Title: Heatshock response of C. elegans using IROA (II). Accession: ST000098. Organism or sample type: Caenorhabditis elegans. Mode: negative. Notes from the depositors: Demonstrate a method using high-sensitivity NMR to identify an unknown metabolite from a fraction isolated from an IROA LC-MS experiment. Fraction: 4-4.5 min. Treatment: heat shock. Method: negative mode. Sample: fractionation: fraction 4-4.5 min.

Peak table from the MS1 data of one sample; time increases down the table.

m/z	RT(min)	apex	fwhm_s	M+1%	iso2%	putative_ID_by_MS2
442.2295	4.18	4.5e6	3	-	-
450.2562	4.18	4.3e6	3	-	-
441.2261	4.18	3.4e6	3	-	-
295.1199	4.18	2.7e6	6	18	-
294.1167	4.18	2.0e6	7	-	-
287.0933	4.18	1.7e6	5	-	-
229.1367	4.18	1.2e6	3	-	-
146.0818	4.18	1.1e6	3	-	-
152.1019	4.18	1.0e6	3	-	-
254.0791	4.18	7.0e5	8	-	-
286.0899	4.20	3.8e6	5	-	-
91.0039	4.22	1.1e7	9	-	-
131.0346	4.22	5.6e6	5	-	-	C5H7O4-
441.1578	4.24	5.2e6	3	-	-
442.1613	4.24	4.9e6	3	-	-
426.1075	4.24	4.6e6	3	-	-
187.0065	4.24	3.6e6	3	-	-	C7H7O4S-
440.1544	4.24	3.2e6	3	-	-
353.0665	4.24	1.8e6	3	-	-
439.1512	4.24	1.8e6	3	-	-
352.0631	4.24	1.3e6	3	-	-
438.1478	4.24	1.2e6	3	-	-
361.0933	4.24	1.2e6	7	-	-
360.0900	4.24	7.6e5	6	-	-
427.1110	4.26	4.0e6	3	44	-
156.0661	4.26	3.2e6	7	-	-
187.0605	4.26	3.1e6	5	9	-	C8H11O5-
158.0728	4.26	2.2e6	7	-	-
157.0694	4.26	1.6e6	7	-	-
235.1083	4.26	1.5e6	7	-	-
244.1380	4.26	1.5e6	5	26	29
102.9760	4.26	1.2e6	6	-	-
459.1154	4.26	1.1e6	5	-	-
236.1113	4.26	9.6e5	5	-	-
460.1183	4.26	8.7e5	5	-	-
114.0559	4.26	8.5e5	7	-	-
163.0904	4.26	7.8e5	16	-	-
437.1443	4.26	7.6e5	5	-	-
159.0761	4.26	7.5e5	7	-	-
238.1183	4.26	7.0e5	6	-	-
117.0555	4.28	5.5e7	5	7	1
185.0424	4.28	6.1e6	5	7	-	C6H10NaO5-
122.0721	4.28	5.2e6	5	-	-
121.0687	4.28	2.5e6	5	-	-
247.0126	4.28	1.5e6	3	-	-
164.0348	4.28	1.3e6	7	-	-
120.0653	4.28	1.1e6	5	-	-
203.0013	4.28	1.0e6	3	-	-	C7H7O5S-
272.0765	4.28	8.3e5	3	-	-
175.0605	4.30	2.9e6	5	-	-
233.1022	4.31	8.4e6	5	-	-
378.0582	4.31	6.6e6	5	-	-
390.0985	4.31	4.4e6	5	-	-
379.0616	4.31	4.3e6	5	33	8
391.1018	4.31	4.2e6	5	-	-
234.1055	4.31	3.8e6	5	-	-
242.1324	4.31	3.8e6	5	-	-
243.1355	4.31	3.1e6	5	-	-
189.0762	4.31	2.9e6	5	8	-
241.1290	4.31	2.6e6	5	-	-
389.0951	4.31	2.6e6	5	-	-
240.1257	4.31	1.7e6	5	-	-
388.0918	4.31	1.4e6	5	-	-
175.0969	4.31	1.1e6	10	-	-
208.0608	4.31	1.1e6	5	-	-
239.1222	4.31	7.8e5	6	-	-
167.0344	4.31	7.3e5	5	-	-
301.0894	4.31	7.0e5	5	-	-
129.0553	4.33	1.6e6	5	-	-
203.0919	4.33	1.2e6	10	-	-	C9H15O5-
360.0478	4.33	9.1e5	5	-	-
327.1203	4.33	7.6e5	4	-	-
299.0761	4.35	2.6e6	5	-	-
300.0795	4.35	1.8e6	5	-	-
311.1164	4.35	1.4e6	4	-	-
312.1198	4.35	1.2e6	5	-	-
141.0124	4.35	8.1e5	5	-	-
91.0039	4.37	9.6e6	7	-	-
309.1110	4.37	1.1e6	5	-	-
310.1138	4.37	8.6e5	8	-	-
341.0630	4.39	7.8e5	6	-	-
352.0999	4.39	7.4e5	5	-	-
173.0814	4.41	4.2e6	5	11	-
208.0832	4.41	1.3e6	4	-	-
216.1100	4.41	1.0e6	4	-	-
207.9304	4.45	7.6e5	106	-	-
91.0039	4.49	1.1e7	9	-	-
130.0615	4.51	1.0e6	6	-	-
145.0502	4.53	1.4e7	5	6	-
181.9911	4.53	3.2e6	3	-	-
129.0554	4.53	2.1e6	9	7	-
167.0317	4.53	1.6e6	5	-	-
213.0373	4.53	8.2e5	5	-	-	C7H10NaO6-
143.0345	4.57	6.5e7	5	7	-	C6H7O4-
99.0456	4.57	4.9e6	5	-	-
211.0216	4.57	1.6e6	4	-	-	C7H8NaO6-
233.0035	4.57	7.6e5	4	-	-
131.0709	4.59	1.5e6	5	-	-
122.0721	4.59	8.9e5	5	-	-
189.0762	4.61	7.3e6	5	7	-
